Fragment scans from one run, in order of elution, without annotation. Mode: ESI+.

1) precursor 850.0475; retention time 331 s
| m/z | rel. int. |
|---|---|
| 327.250 | 52 |
| 328.251 | 18 |
| 371.276 | 71 |
| 407.206 | 38 |
| 451.236 | 30 |
| 452.230 | 10 |
| 675.978 | 11 |
| 808.003 | 100 |
| 809.001 | 18 |
| 850.047 | 38 |

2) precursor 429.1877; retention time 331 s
| m/z | rel. int. |
|---|---|
| 85.100 | 5 |
| 115.074 | 4 |
| 133.087 | 19 |
| 177.110 | 10 |
| 195.122 | 67 |
| 196.126 | 10 |
| 349.293 | 100 |
| 350.295 | 24 |
| 351.296 | 7 |
| 429.187 | 94 |

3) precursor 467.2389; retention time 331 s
| m/z | rel. int. |
|---|---|
| 211.138 | 7 |
| 273.174 | 7 |
| 327.250 | 100 |
| 328.252 | 23 |
| 362.232 | 7 |
| 387.246 | 15 |
| 407.204 | 70 |
| 408.211 | 10 |
| 423.175 | 18 |
| 425.173 | 7 |

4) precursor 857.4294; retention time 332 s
| m/z | rel. int. |
|---|---|
| 327.252 | 13 |
| 371.275 | 70 |
| 372.282 | 16 |
| 473.214 | 100 |
| 474.220 | 20 |
| 475.217 | 8 |
| 777.475 | 31 |
| 778.479 | 13 |
| 779.484 | 5 |

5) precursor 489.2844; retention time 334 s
| m/z | rel. int. |
|---|---|
| 195.122 | 10 |
| 349.293 | 100 |
| 350.298 | 16 |
| 393.320 | 10 |
| 410.348 | 7 |

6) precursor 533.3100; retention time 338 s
| m/z | rel. int. |
|---|---|
| 133.085 | 8 |
| 177.111 | 9 |
| 239.150 | 12 |
| 243.228 | 7 |
| 283.172 | 8 |
| 393.320 | 100 |
| 394.323 | 20 |
| 437.350 | 21 |
| 454.369 | 51 |
| 455.378 | 16 |

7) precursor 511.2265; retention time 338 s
| m/z | rel. int. |
|---|---|
| 187.030 | 9 |
| 229.148 | 10 |
| 233.067 | 11 |
| 273.173 | 14 |
| 337.281 | 8 |
| 361.223 | 9 |
| 429.314 | 9 |
| 431.273 | 73 |
| 432.275 | 12 |
| 511.219 | 100 |

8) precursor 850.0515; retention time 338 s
| m/z | rel. int. |
|---|---|
| 245.942 | 7 |
| 415.306 | 24 |
| 416.296 | 8 |
| 517.239 | 8 |
| 518.246 | 7 |
| 675.982 | 11 |
| 676.988 | 8 |
| 807.999 | 100 |
| 809.009 | 16 |
| 850.053 | 36 |

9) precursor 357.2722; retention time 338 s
| m/z | rel. int. |
|---|---|
| 109.098 | 41 |
| 130.049 | 100 |
| 147.078 | 59 |
| 148.068 | 44 |
| 251.159 | 42 |
| 254.246 | 37 |
| 339.258 | 55 |
| 340.244 | 44 |
| 341.264 | 36 |
| 349.258 | 38 |

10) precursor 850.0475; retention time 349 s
| m/z | rel. int. |
|---|---|
| 245.938 | 7 |
| 423.952 | 6 |
| 543.960 | 9 |
| 675.974 | 12 |
| 767.527 | 13 |
| 768.517 | 7 |
| 769.514 | 7 |
| 808.001 | 100 |
| 809.007 | 27 |
| 850.043 | 51 |

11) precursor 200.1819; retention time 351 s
| m/z | rel. int. |
|---|---|
| 114.091 | 34 |
| 128.104 | 100 |
| 136.115 | 18 |
| 142.121 | 43 |
| 163.113 | 18 |
| 167.163 | 23 |
| 168.138 | 34 |
| 181.158 | 22 |
| 182.156 | 29 |
| 200.180 | 33 |

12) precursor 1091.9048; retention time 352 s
| m/z | rel. int. |
|---|---|
| 296.294 | 100 |
| 297.292 | 23 |
| 399.357 | 59 |
| 400.362 | 14 |
| 797.705 | 36 |
| 798.717 | 18 |
| 799.704 | 6 |
| 800.713 | 4 |
| 1089.576 | 9 |

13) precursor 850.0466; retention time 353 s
| m/z | rel. int. |
|---|---|
| 228.907 | 5 |
| 236.957 | 4 |
| 543.959 | 7 |
| 563.967 | 8 |
| 583.985 | 5 |
| 675.975 | 13 |
| 807.998 | 100 |
| 809.003 | 37 |
| 850.046 | 37 |

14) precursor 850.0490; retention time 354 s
| m/z | rel. int. |
|---|---|
| 675.979 | 9 |
| 807.998 | 100 |
| 809.009 | 20 |
| 850.042 | 53 |

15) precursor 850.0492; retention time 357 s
| m/z | rel. int. |
|---|---|
| 246.919 | 4 |
| 299.929 | 7 |
| 523.977 | 4 |
| 543.966 | 5 |
| 655.962 | 7 |
| 675.987 | 12 |
| 807.998 | 100 |
| 809.008 | 22 |
| 850.049 | 49 |

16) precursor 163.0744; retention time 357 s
| m/z | rel. int. |
|---|---|
| 105.033 | 17 |
| 163.076 | 100 |

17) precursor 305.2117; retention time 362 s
| m/z | rel. int. |
|---|---|
| 85.091 | 70 |
| 97.102 | 39 |
| 109.102 | 92 |
| 111.113 | 99 |
| 113.132 | 62 |
| 123.118 | 100 |
| 125.137 | 86 |
| 167.173 | 84 |
| 213.169 | 69 |
| 229.160 | 68 |

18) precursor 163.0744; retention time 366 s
| m/z | rel. int. |
|---|---|
| 105.033 | 34 |
| 163.074 | 100 |

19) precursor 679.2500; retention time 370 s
| m/z | rel. int. |
|---|---|
| 135.079 | 6 |
| 219.118 | 6 |
| 240.232 | 6 |
| 269.257 | 6 |
| 335.221 | 6 |
| 337.103 | 36 |
| 337.195 | 6 |
| 338.102 | 19 |
| 365.136 | 100 |
| 366.136 | 19 |

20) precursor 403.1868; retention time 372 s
| m/z | rel. int. |
|---|---|
| 105.031 | 13 |
| 105.072 | 5 |
| 107.087 | 5 |
| 163.075 | 100 |
| 164.076 | 10 |
| 189.171 | 5 |
| 281.243 | 11 |
| 283.254 | 7 |
| 325.270 | 5 |
| 343.154 | 10 |

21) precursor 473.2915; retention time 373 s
| m/z | rel. int. |
|---|---|
| 121.104 | 39 |
| 151.096 | 26 |
| 201.145 | 30 |
| 261.126 | 26 |
| 333.295 | 100 |
| 367.194 | 29 |
| 377.323 | 55 |
| 383.175 | 31 |
| 393.299 | 26 |
| 439.361 | 29 |

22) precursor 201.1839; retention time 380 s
| m/z | rel. int. |
|---|---|
| 85.062 | 5 |
| 85.100 | 6 |
| 97.097 | 8 |
| 101.061 | 6 |
| 103.073 | 6 |
| 117.090 | 13 |
| 135.117 | 8 |
| 163.150 | 5 |
| 181.158 | 5 |
| 201.182 | 100 |

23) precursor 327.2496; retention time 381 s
| m/z | rel. int. |
|---|---|
| 81.071 | 3 |
| 123.111 | 2 |
| 166.134 | 3 |
| 235.207 | 10 |
| 243.227 | 2 |
| 285.277 | 2 |
| 291.204 | 2 |
| 307.194 | 4 |
| 309.248 | 2 |
| 327.249 | 100 |

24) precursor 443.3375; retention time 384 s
| m/z | rel. int. |
|---|---|
| 104.048 | 100 |
| 151.096 | 60 |
| 187.023 | 54 |
| 204.178 | 86 |
| 233.166 | 63 |
| 247.179 | 54 |
| 313.179 | 57 |
| 380.122 | 67 |
| 399.232 | 54 |
| 425.330 | 74 |

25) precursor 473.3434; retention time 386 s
| m/z | rel. int. |
|---|---|
| 203.132 | 45 |
| 247.162 | 47 |
| 307.127 | 30 |
| 311.185 | 31 |
| 322.149 | 32 |
| 353.174 | 54 |
| 356.276 | 46 |
| 383.177 | 34 |
| 470.378 | 67 |
| 471.380 | 100 |

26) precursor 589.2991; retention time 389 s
| m/z | rel. int. |
|---|---|
| 217.149 | 3 |
| 221.191 | 2 |
| 229.099 | 2 |
| 254.072 | 2 |
| 465.314 | 3 |
| 469.356 | 6 |
| 509.400 | 16 |
| 510.409 | 2 |
| 587.372 | 3 |
| 589.298 | 100 |

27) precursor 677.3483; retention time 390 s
| m/z | rel. int. |
|---|---|
| 221.134 | 5 |
| 293.130 | 4 |
| 293.216 | 5 |
| 325.264 | 6 |
| 557.402 | 12 |
| 558.408 | 6 |
| 597.455 | 23 |
| 599.454 | 6 |
| 659.427 | 4 |
| 677.349 | 100 |

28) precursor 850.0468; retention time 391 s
| m/z | rel. int. |
|---|---|
| 299.930 | 10 |
| 319.931 | 7 |
| 369.301 | 7 |
| 449.245 | 7 |
| 471.237 | 14 |
| 675.986 | 17 |
| 751.518 | 8 |
| 808.000 | 100 |
| 809.000 | 20 |
| 850.046 | 36 |

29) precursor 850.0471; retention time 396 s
| m/z | rel. int. |
|---|---|
| 369.294 | 37 |
| 449.253 | 18 |
| 471.237 | 46 |
| 563.969 | 8 |
| 675.976 | 11 |
| 751.520 | 14 |
| 753.521 | 6 |
| 807.997 | 100 |
| 808.999 | 18 |
| 850.047 | 42 |

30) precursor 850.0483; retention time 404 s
| m/z | rel. int. |
|---|---|
| 228.899 | 5 |
| 413.325 | 6 |
| 439.342 | 5 |
| 515.256 | 5 |
| 543.963 | 8 |
| 655.955 | 4 |
| 675.980 | 16 |
| 808.002 | 100 |
| 809.015 | 11 |
| 850.046 | 38 |

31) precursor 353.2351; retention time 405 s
| m/z | rel. int. |
|---|---|
| 113.131 | 13 |
| 127.146 | 30 |
| 141.168 | 14 |
| 143.001 | 12 |
| 155.184 | 33 |
| 211.245 | 12 |
| 313.301 | 13 |
| 331.291 | 12 |
| 332.305 | 28 |
| 351.251 | 100 |

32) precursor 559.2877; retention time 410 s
| m/z | rel. int. |
|---|---|
| 133.084 | 1 |
| 283.175 | 3 |
| 285.282 | 2 |
| 329.296 | 2 |
| 439.335 | 5 |
| 479.333 | 2 |
| 479.392 | 18 |
| 480.404 | 7 |
| 481.397 | 2 |
| 559.289 | 100 |

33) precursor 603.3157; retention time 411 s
| m/z | rel. int. |
|---|---|
| 239.086 | 2 |
| 327.204 | 1 |
| 457.349 | 1 |
| 483.365 | 5 |
| 484.373 | 2 |
| 499.345 | 1 |
| 523.369 | 2 |
| 523.419 | 4 |
| 524.419 | 1 |
| 603.315 | 100 |

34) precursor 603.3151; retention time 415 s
| m/z | rel. int. |
|---|---|
| 133.085 | 6 |
| 177.112 | 6 |
| 327.200 | 6 |
| 329.303 | 2 |
| 483.367 | 6 |
| 484.369 | 3 |
| 523.419 | 48 |
| 524.425 | 10 |
| 603.313 | 100 |

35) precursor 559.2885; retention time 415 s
| m/z | rel. int. |
|---|---|
| 133.088 | 7 |
| 177.110 | 6 |
| 283.173 | 11 |
| 285.275 | 4 |
| 439.335 | 5 |
| 479.394 | 76 |
| 480.398 | 29 |
| 481.394 | 6 |
| 559.289 | 100 |

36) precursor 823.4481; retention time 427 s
| m/z | rel. int. |
|---|---|
| 383.314 | 4 |
| 442.222 | 3 |
| 485.252 | 3 |
| 615.454 | 3 |
| 703.492 | 6 |
| 704.502 | 3 |
| 722.507 | 6 |
| 723.507 | 3 |
| 743.546 | 5 |
| 823.444 | 100 |

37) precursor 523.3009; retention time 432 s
| m/z | rel. int. |
|---|---|
| 383.312 | 100 |
| 384.315 | 21 |
| 463.267 | 64 |
| 464.273 | 18 |
| 485.252 | 9 |

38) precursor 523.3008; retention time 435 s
| m/z | rel. int. |
|---|---|
| 383.311 | 100 |
| 384.316 | 27 |
| 441.352 | 7 |
| 442.352 | 6 |
| 443.312 | 20 |
| 463.265 | 52 |
| 464.274 | 15 |
| 465.275 | 5 |

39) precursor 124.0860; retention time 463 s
| m/z | rel. int. |
|---|---|
| 123.083 | 7 |
| 123.119 | 9 |
| 123.962 | 4 |
| 124.085 | 100 |

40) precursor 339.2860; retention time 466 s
| m/z | rel. int. |
|---|---|
| 113.098 | 2 |
| 133.106 | 2 |
| 189.159 | 2 |
| 271.244 | 2 |
| 279.236 | 2 |
| 293.241 | 3 |
| 307.264 | 2 |
| 337.101 | 16 |
| 337.210 | 2 |
| 339.285 | 100 |

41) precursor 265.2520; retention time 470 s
| m/z | rel. int. |
|---|---|
| 93.069 | 25 |
| 123.115 | 13 |
| 135.116 | 11 |
| 193.996 | 5 |
| 247.243 | 50 |
| 265.248 | 100 |

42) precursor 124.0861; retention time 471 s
| m/z | rel. int. |
|---|---|
| 123.096 | 4 |
| 123.964 | 2 |
| 124.038 | 17 |
| 124.086 | 100 |

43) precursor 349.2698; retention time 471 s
| m/z | rel. int. |
|---|---|
| 132.099 | 5 |
| 160.079 | 4 |
| 165.163 | 3 |
| 211.179 | 3 |
| 233.094 | 3 |
| 305.244 | 4 |
| 347.180 | 8 |
| 347.256 | 4 |
| 347.337 | 2 |
| 349.269 | 100 |

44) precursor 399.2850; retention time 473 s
| m/z | rel. int. |
|---|---|
| 127.116 | 5 |
| 129.089 | 4 |
| 183.116 | 4 |
| 296.291 | 5 |
| 297.294 | 11 |
| 298.294 | 5 |
| 397.205 | 6 |
| 397.265 | 4 |
| 397.330 | 17 |
| 399.285 | 100 |

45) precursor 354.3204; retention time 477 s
| m/z | rel. int. |
|---|---|
| 109.099 | 39 |
| 123.115 | 22 |
| 175.149 | 25 |
| 247.031 | 19 |
| 249.156 | 23 |
| 275.227 | 21 |
| 313.288 | 36 |
| 321.278 | 21 |
| 331.306 | 59 |
| 354.317 | 100 |

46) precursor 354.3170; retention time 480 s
| m/z | rel. int. |
|---|---|
| 99.080 | 13 |
| 131.086 | 13 |
| 187.146 | 12 |
| 291.273 | 17 |
| 295.288 | 16 |
| 307.258 | 28 |
| 331.302 | 100 |
| 335.296 | 15 |
| 352.208 | 14 |
| 354.322 | 18 |

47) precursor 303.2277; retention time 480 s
| m/z | rel. int. |
|---|---|
| 162.898 | 13 |
| 169.076 | 14 |
| 261.143 | 10 |
| 303.225 | 100 |

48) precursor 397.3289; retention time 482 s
| m/z | rel. int. |
|---|---|
| 101.093 | 6 |
| 149.132 | 6 |
| 159.116 | 5 |
| 239.240 | 5 |
| 282.260 | 5 |
| 296.297 | 7 |
| 379.227 | 6 |
| 379.321 | 14 |
| 380.328 | 8 |
| 397.325 | 100 |

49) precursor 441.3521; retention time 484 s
| m/z | rel. int. |
|---|---|
| 123.042 | 58 |
| 135.118 | 61 |
| 145.097 | 58 |
| 169.126 | 60 |
| 181.079 | 65 |
| 193.081 | 100 |
| 201.086 | 57 |
| 250.252 | 62 |
| 252.069 | 75 |
| 439.505 | 65 |

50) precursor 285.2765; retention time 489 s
| m/z | rel. int. |
|---|---|
| 131.106 | 35 |
| 134.094 | 31 |
| 209.116 | 27 |
| 245.190 | 26 |
| 251.914 | 24 |
| 269.167 | 21 |
| 283.143 | 28 |
| 283.185 | 22 |
| 283.280 | 25 |
| 285.274 | 100 |

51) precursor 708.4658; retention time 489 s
| m/z | rel. int. |
|---|---|
| 89.057 | 8 |
| 133.087 | 6 |
| 177.113 | 14 |
| 333.190 | 6 |
| 375.196 | 6 |
| 591.373 | 5 |
| 705.481 | 6 |
| 705.976 | 14 |
| 706.488 | 10 |
| 708.464 | 100 |

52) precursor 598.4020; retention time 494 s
| m/z | rel. int. |
|---|---|
| 89.057 | 4 |
| 133.083 | 13 |
| 155.099 | 6 |
| 177.109 | 11 |
| 221.139 | 7 |
| 265.166 | 5 |
| 595.923 | 8 |
| 596.416 | 4 |
| 596.460 | 4 |
| 598.399 | 100 |

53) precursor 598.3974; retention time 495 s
| m/z | rel. int. |
|---|---|
| 89.057 | 8 |
| 133.084 | 8 |
| 177.111 | 9 |
| 243.115 | 5 |
| 327.197 | 7 |
| 341.334 | 8 |
| 578.505 | 6 |
| 595.415 | 7 |
| 595.910 | 8 |
| 598.402 | 100 |

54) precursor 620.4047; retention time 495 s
| m/z | rel. int. |
|---|---|
| 89.058 | 15 |
| 133.083 | 8 |
| 175.129 | 9 |
| 226.973 | 9 |
| 291.220 | 13 |
| 333.200 | 9 |
| 421.235 | 11 |
| 617.440 | 17 |
| 618.440 | 20 |
| 620.413 | 100 |

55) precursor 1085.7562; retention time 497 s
| m/z | rel. int. |
|---|---|
| 86.103 | 2 |
| 281.099 | 1 |
| 344.237 | 2 |
| 444.332 | 2 |
| 508.351 | 2 |
| 591.409 | 2 |
| 1081.829 | 3 |
| 1082.795 | 2 |
| 1083.721 | 4 |
| 1085.751 | 100 |

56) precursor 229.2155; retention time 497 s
| m/z | rel. int. |
|---|---|
| 89.060 | 88 |
| 101.052 | 100 |
| 103.074 | 76 |
| 209.012 | 74 |
| 211.097 | 26 |
| 212.128 | 82 |

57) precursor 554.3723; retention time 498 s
| m/z | rel. int. |
|---|---|
| 89.060 | 15 |
| 133.084 | 21 |
| 175.092 | 12 |
| 221.131 | 13 |
| 249.118 | 12 |
| 255.147 | 15 |
| 543.385 | 28 |
| 551.631 | 14 |
| 552.367 | 22 |
| 554.371 | 100 |

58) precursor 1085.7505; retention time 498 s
| m/z | rel. int. |
|---|---|
| 175.100 | 3 |
| 227.140 | 3 |
| 301.195 | 3 |
| 499.391 | 2 |
| 530.309 | 3 |
| 590.355 | 2 |
| 617.597 | 3 |
| 1083.681 | 3 |
| 1083.735 | 3 |
| 1085.754 | 100 |

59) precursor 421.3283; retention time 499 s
| m/z | rel. int. |
|---|---|
| 151.066 | 4 |
| 165.131 | 5 |
| 219.138 | 6 |
| 261.213 | 4 |
| 284.205 | 5 |
| 363.176 | 5 |
| 383.315 | 5 |
| 405.305 | 5 |
| 419.305 | 8 |
| 421.331 | 100 |

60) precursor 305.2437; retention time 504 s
| m/z | rel. int. |
|---|---|
| 223.117 | 17 |
| 247.113 | 12 |
| 263.162 | 14 |
| 303.116 | 11 |
| 303.259 | 13 |
| 305.241 | 100 |

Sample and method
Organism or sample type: Homo sapiens
Acquired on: maXis
Preparation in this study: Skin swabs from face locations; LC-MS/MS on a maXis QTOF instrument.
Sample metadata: time: day 1, 0 hours after first use; treatment: Colgate facial cleanser; material: facial skin swab
Project: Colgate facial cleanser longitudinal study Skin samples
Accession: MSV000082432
